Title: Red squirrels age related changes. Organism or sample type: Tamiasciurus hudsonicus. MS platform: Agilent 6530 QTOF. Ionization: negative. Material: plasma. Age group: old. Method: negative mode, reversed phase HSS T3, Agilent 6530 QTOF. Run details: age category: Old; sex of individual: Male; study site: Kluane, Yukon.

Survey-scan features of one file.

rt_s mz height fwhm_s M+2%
29 197.807 2.7e3 3 -
29 195.810 2.3e3 3 -
29 160.841 1.1e4 4 94
29 164.835 3.8e3 4 -
29 164.928 3.1e3 4 -
30 288.937 1.1e4 3 19
30 148.949 9.9e3 4 48
30 262.930 9.6e3 2 -
30 114.989 7.8e3 4 15
30 386.939 6.8e3 3 -
30 264.928 5.6e3 2 -
30 402.917 4.7e3 2 -
30 278.909 3.1e3 3 -
30 322.941 3.0e3 3 -
30 304.912 2.6e3 3 -
30 376.912 2.5e3 3 -
30 246.960 1.9e3 2 -
30 418.894 1.7e3 2 -
31 273.960 9.6e3 3 -
31 274.958 8.6e3 3 -
31 263.931 3.2e3 2 -
31 387.941 3.2e3 2 -
31 340.946 5.5e3 2 -
31 216.937 4.8e3 2 -
31 242.942 3.7e3 3 -
31 356.923 2.5e3 3 -
31 424.910 2.5e3 2 -
31 470.900 1.8e3 5 -
31 342.945 1.8e3 3 -
32 296.952 5.2e3 3 -
32 378.917 4.0e3 3 -
32 544.907 3.8e3 2 -
32 514.892 3.5e3 3 -
32 310.929 2.6e3 2 -
32 680.884 2.4e3 3 -
32 556.877 2.3e3 2 -
32 634.891 1.2e4 3 -
32 702.878 8.8e3 3 -
32 582.878 4.1e3 3 -
32 674.981 3.5e3 2 -
32 500.917 3.3e3 2 -
32 568.906 3.2e3 2 -
32 553.022 3.1e3 3 -
32 403.031 2.9e3 3 -
32 471.020 2.7e3 3 -
32 199.069 2.7e3 5 -
32 718.852 2.7e3 3 -
32 349.060 2.4e3 4 -
32 446.906 2.4e3 4 -
32 335.044 1.9e3 3 -
33 536.885 1.2e4 3 -
33 672.860 1.1e4 2 -
33 740.849 1.0e4 2 -
33 468.897 9.6e3 3 -
33 808.838 9.4e3 2 -
33 400.908 6.8e3 3 -
33 766.857 6.3e3 2 -
33 590.903 5.4e3 3 -
33 332.922 5.4e3 3 -
33 264.934 3.4e3 3 -
33 417.048 3.3e3 3 -
34 376.904 1.0e4 2 -
34 172.941 4.7e3 2 -
35 346.818 1.3e4 3 -
35 290.856 1.0e4 3 -
35 344.820 9.4e3 3 -
35 472.763 7.3e3 3 -
35 160.915 7.3e3 3 -
35 414.805 7.2e3 3 -
35 530.721 6.3e3 3 -
35 540.751 6.3e3 2 -
35 348.815 6.1e3 3 -
35 474.760 5.6e3 2 -
35 412.807 5.4e3 2 -
35 222.868 5.3e3 3 -
35 470.765 4.8e3 3 -
35 532.720 4.6e3 2 -
35 416.804 3.6e3 2 -
35 336.788 1.1e4 3 -
35 208.845 9.7e3 3 -
35 462.736 6.7e3 3 -
35 578.651 6.0e3 2 -
35 404.776 5.9e3 3 -
35 452.707 5.8e3 2 -
35 464.732 5.4e3 3 -
35 96.922 5.2e3 3 -
35 154.880 5.1e3 2 -
35 162.912 4.8e3 3 -
35 394.747 4.7e3 2 -
35 572.619 4.3e3 2 -
35 510.665 4.0e3 2 -
35 396.745 3.8e3 2 -
35 402.779 3.8e3 3 -
35 804.460 3.7e3 2 -
35 560.594 3.6e3 2 -
35 806.453 3.4e3 2 -
35 638.607 3.3e3 2 -
35 392.750 3.0e3 2 -
35 456.700 2.9e3 2 -
35 384.718 2.8e3 2 -
35 294.804 2.7e3 2 -
35 514.659 2.7e3 2 -
35 524.687 2.3e3 2 -
35 642.602 2.1e3 2 -
35 538.667 1.7e3 2 -
35 508.668 1.7e3 2 -
36 210.842 1.2e4 3 -
36 154.062 1.1e4 2 -
36 326.759 7.9e3 2 -
36 338.786 7.4e3 2 -
36 334.791 6.3e3 2 -
36 570.622 6.3e3 2 -
36 328.757 5.9e3 2 -
36 212.839 5.7e3 2 -
36 272.795 5.4e3 2 -
36 454.704 5.3e3 2 -
36 512.662 4.4e3 2 -
36 324.763 4.1e3 2 -
36 172.022 3.2e3 2 -
36 284.776 2.8e3 2 -
36 444.674 2.8e3 2 -
36 330.754 2.8e3 2 -
36 450.710 2.5e3 2 -
36 558.597 2.5e3 2 -
36 502.635 2.4e3 2 -
36 470.681 1.7e3 2 -
37 902.510 1.9e3 2 -
38 444.637 9.5e3 3 -
38 442.639 9.1e3 3 -
38 384.679 8.2e3 3 -
38 502.598 8.1e3 2 -
38 324.722 7.5e3 3 -
38 500.602 6.9e3 3 -
38 272.753 6.4e3 3 -
38 388.673 4.7e3 3 -
38 382.682 4.0e3 3 -
38 440.644 3.4e3 3 -
38 506.594 3.2e3 3 -
38 354.110 3.1e3 2 -
38 576.537 2.9e3 3 -
38 906.508 2.0e3 2 -
38 460.613 2.0e3 3 -
38 108.864 1.8e3 4 -
38 208.803 1.3e4 4 -
38 328.716 1.1e4 3 -
38 164.999 9.2e3 3 -
38 212.797 7.7e3 4 -
38 210.023 7.4e3 3 -
38 154.840 6.6e3 4 -
38 128.980 6.3e3 4 -
38 152.008 6.0e3 3 -
38 330.712 5.2e3 3 -
38 367.066 4.7e3 3 -
38 232.005 3.8e3 3 -
38 294.026 2.2e3 4 -
38 349.989 1.9e3 3 -
39 126.865 2.6e3 3 -
39 212.021 2.1e3 4 -
40 955.974 1.2e4 9 -
40 148.021 3.6e3 3 -
40 293.019 2.8e3 3 -
40 74.975 2.5e3 3 -
40 160.967 9.3e3 4 -
41 159.034 2.2e3 3 -
41 162.978 7.9e3 3 -
42 210.842 1.1e4 2 -
42 266.804 9.2e3 2 -
42 126.020 8.3e3 2 -
42 212.840 5.0e3 2 -
42 201.988 2.7e3 4 -
42 169.011 2.7e3 2 -
42 61.990 2.7e3 2 -
42 292.071 2.6e3 4 -
42 124.008 2.1e3 2 -
42 112.040 2.0e3 2 -
42 293.060 1.8e3 2 -
42 270.798 9.5e3 2 -
42 208.845 8.0e3 2 -
42 326.760 5.7e3 2 -
42 140.997 5.3e3 4 -
42 328.757 4.6e3 2 -
42 158.045 4.1e3 2 -
42 127.038 3.6e3 2 -
42 272.796 3.3e3 2 -
42 74.025 2.4e3 4 -
42 96.923 2.3e3 4 -
42 330.754 2.0e3 2 -
43 87.009 1.0e4 4 -
43 188.056 8.8e3 3 -
43 193.815 3.0e3 5 -
43 126.905 2.8e3 4 -
43 57.036 1.9e3 3 -
43 174.040 1.2e4 4 -
43 306.938 1.0e4 4 -
43 386.878 8.0e3 5 -
43 388.876 7.8e3 5 -
43 308.934 7.3e3 5 -
43 62.992 6.0e3 4 -
43 617.001 3.4e3 3 -
43 408.862 2.9e3 5 -
43 464.073 2.8e3 3 -
43 982.993 2.7e3 9 -
43 555.117 2.6e3 4 -
43 446.836 2.2e3 6 -
43 410.857 2.0e3 5 -
43 468.817 2.0e3 6 -
43 444.838 2.0e3 5 -
43 197.023 1.9e3 11 -
43 198.808 1.8e3 6 -
44 764.923 2.3e3 3 -
44 684.981 1.1e4 3 9
44 898.993 6.1e3 3 -
44 833.046 3.8e3 2 -
44 566.908 3.2e3 4 -
44 920.976 2.9e3 2 -
44 706.964 2.4e3 3 -
44 942.957 2.2e3 3 -
44 742.944 2.1e3 3 -
45 506.953 1.1e4 4 37
45 760.967 5.3e3 3 -
45 213.002 4.3e3 5 -
45 564.912 4.3e3 4 -
45 421.004 4.0e3 4 -
45 442.986 3.9e3 4 -
45 738.988 3.3e3 3 -
45 782.950 3.2e3 2 -
45 347.026 2.7e3 5 -
45 464.967 2.6e3 3 -
45 315.886 2.4e3 4 -
45 279.909 1.8e3 4 -
45 522.928 1.7e3 5 -
45 524.979 1.1e4 3 -
45 332.950 7.5e3 3 -
45 302.999 6.6e3 3 -
45 546.963 6.4e3 4 -
45 324.981 4.1e3 5 -
45 354.934 2.6e3 4 -
45 560.972 1.9e3 3 -
46 382.941 2.3e3 6 -
46 361.040 2.1e3 2 -
46 369.005 1.8e3 6 -
46 590.919 1.7e3 4 -
46 186.984 3.9e3 5 -
46 412.889 2.1e3 3 -
47 260.024 4.0e3 6 -
47 286.929 2.9e3 5 -
47 234.860 2.4e3 5 -
47 226.969 2.2e3 5 -
47 176.993 1.8e3 4 -
47 102.957 1.7e3 2 -
47 156.915 1.7e3 17 -
48 154.918 4.6e3 17 -
48 164.949 3.1e3 4 -
48 148.042 5.2e3 4 -
49 157.017 6.0e3 5 -
49 166.017 5.5e3 6 -
49 115.005 3.8e3 4 -
49 252.964 2.7e3 6 -
49 262.900 2.3e3 3 -
49 264.899 2.0e3 5 -
49 213.888 6.0e3 4 -
49 204.944 4.7e3 4 -
49 159.030 2.9e3 7 -
49 274.948 1.7e3 5 -
50 303.031 3.9e3 4 -
50 199.025 3.4e3 4 -
50 316.955 3.0e3 3 -
50 171.004 3.0e3 3 -
50 318.954 2.3e3 4 -
50 245.027 2.0e3 3 -
50 258.996 1.2e4 4 -
50 260.994 4.7e3 5 -
50 371.009 3.3e3 4 -
50 85.030 2.5e3 7 -
50 326.988 2.3e3 5 -
51 313.050 1.0e4 4 -
51 193.070 7.5e3 8 -
51 320.986 3.8e3 4 -
51 206.940 3.2e3 7 -
51 203.031 2.6e3 4 -
51 425.067 2.3e3 5 -
51 305.005 1.8e3 5 -
51 186.043 9.7e3 3 -
51 146.045 7.2e3 6 -
51 388.099 1.7e3 10 -
52 444.994 2.3e3 4 -
52 146.047 7.8e3 7 -
53 247.986 9.1e3 4 -
53 218.066 8.6e3 2 -
53 298.006 4.9e3 4 -
53 309.099 4.7e3 6 -
53 352.062 4.1e3 4 -
53 301.911 2.1e3 4 -
53 391.068 2.0e3 3 -
53 204.042 1.8e3 3 -
53 399.007 1.8e3 3 -
53 164.012 1.3e4 4 -
53 372.104 1.0e4 4 15
53 187.992 8.1e3 4 -
53 166.010 4.6e3 3 -
53 243.955 4.4e3 4 -
53 337.019 4.3e3 5 -
53 305.942 3.3e3 4 -
53 264.072 3.0e3 3 -
53 245.950 2.7e3 5 -
53 351.059 2.7e3 5 -
53 130.039 2.6e3 4 -
53 366.140 2.6e3 4 -
53 394.978 2.6e3 4 -
53 396.976 1.9e3 4 -
54 112.986 1.1e4 8 -
54 116.069 6.0e3 6 -
54 285.061 3.5e3 6 -
54 68.996 2.1e3 7 -
55 273.074 4.8e3 10 -
55 113.021 3.4e3 9 -
55 204.960 2.5e3 3 -
55 275.072 2.2e3 6 -
55 101.024 9.2e3 6 -
55 202.973 5.2e3 5 -
55 195.043 1.9e3 6 -
56 116.035 1.3e4 5 -
56 224.967 6.0e3 4 -
56 158.044 2.4e3 9 -
56 281.045 1.2e4 4 23
56 157.013 1.0e4 5 -
56 190.069 6.6e3 4 -
56 165.038 3.3e3 17 -
56 187.104 2.5e3 3 -
57 148.043 8.6e3 8 -
57 137.035 5.3e3 8 -
57 280.046 2.9e3 4 -
57 346.056 2.6e3 4 -
57 350.039 2.0e3 8 -
57 238.030 3.5e3 7 -
57 218.044 2.4e3 6 -
58 171.012 5.2e3 3 -
58 404.093 1.9e3 4 -
58 188.055 1.2e4 4 -
58 160.061 6.6e3 7 -
58 127.037 2.3e3 7 -
59 186.043 4.6e3 4 -
59 152.027 4.2e3 6 -
59 263.034 3.9e3 7 -
59 292.080 3.6e3 7 -
59 175.027 3.4e3 8 -
59 71.014 2.4e3 4 -
59 206.042 2.0e3 5 -
59 287.048 1.9e3 5 -
59 383.121 1.7e3 6 -
59 251.068 1.7e3 4 -
59 174.040 1.0e4 3 -
59 126.998 7.3e3 5 -
59 333.093 4.7e3 7 -
59 202.045 4.4e3 5 -
59 146.046 3.0e3 4 -
59 223.080 2.4e3 4 -
60 379.087 2.2e3 6 -
60 241.047 2.2e3 4 -
60 357.103 4.0e3 5 -
60 224.979 3.0e3 3 -
60 315.071 3.0e3 4 -
60 245.062 1.9e3 7 -
61 147.027 1.2e4 4 -
61 247.028 5.9e3 5 -
61 335.050 4.7e3 4 -
61 286.967 2.6e3 4 -
61 130.050 4.4e3 5 -
62 62.992 8.1e3 4 -
62 381.030 6.4e3 4 -
62 264.989 4.0e3 5 -
62 272.957 2.6e3 7 -
62 203.007 1.7e3 3 -
62 270.964 6.9e3 7 -
62 359.052 4.3e3 6 -
62 546.961 4.2e3 4 -
62 349.027 2.4e3 5 -
62 403.013 1.7e3 5 -
63 619.039 8.9e3 3 9
63 524.978 8.5e3 4 13
63 332.951 7.1e3 7 -
63 641.021 5.5e3 3 -
63 760.968 2.5e3 3 -
63 663.001 2.1e3 4 -
63 435.957 2.1e3 6 -
63 420.999 2.0e3 5 -
63 738.989 2.0e3 3 -
63 101.024 1.2e4 4 -
63 169.046 6.7e3 4 -
63 448.993 5.6e3 5 -
63 430.921 3.0e3 6 -
63 481.082 2.1e3 6 -
64 213.001 8.8e3 3 -
64 259.006 3.5e3 5 -
64 150.933 3.4e3 3 -
64 152.929 2.2e3 4 -
64 57.035 2.2e3 5 -
64 416.058 2.0e3 7 -
64 118.942 3.3e3 5 -
64 354.935 1.9e3 8 -
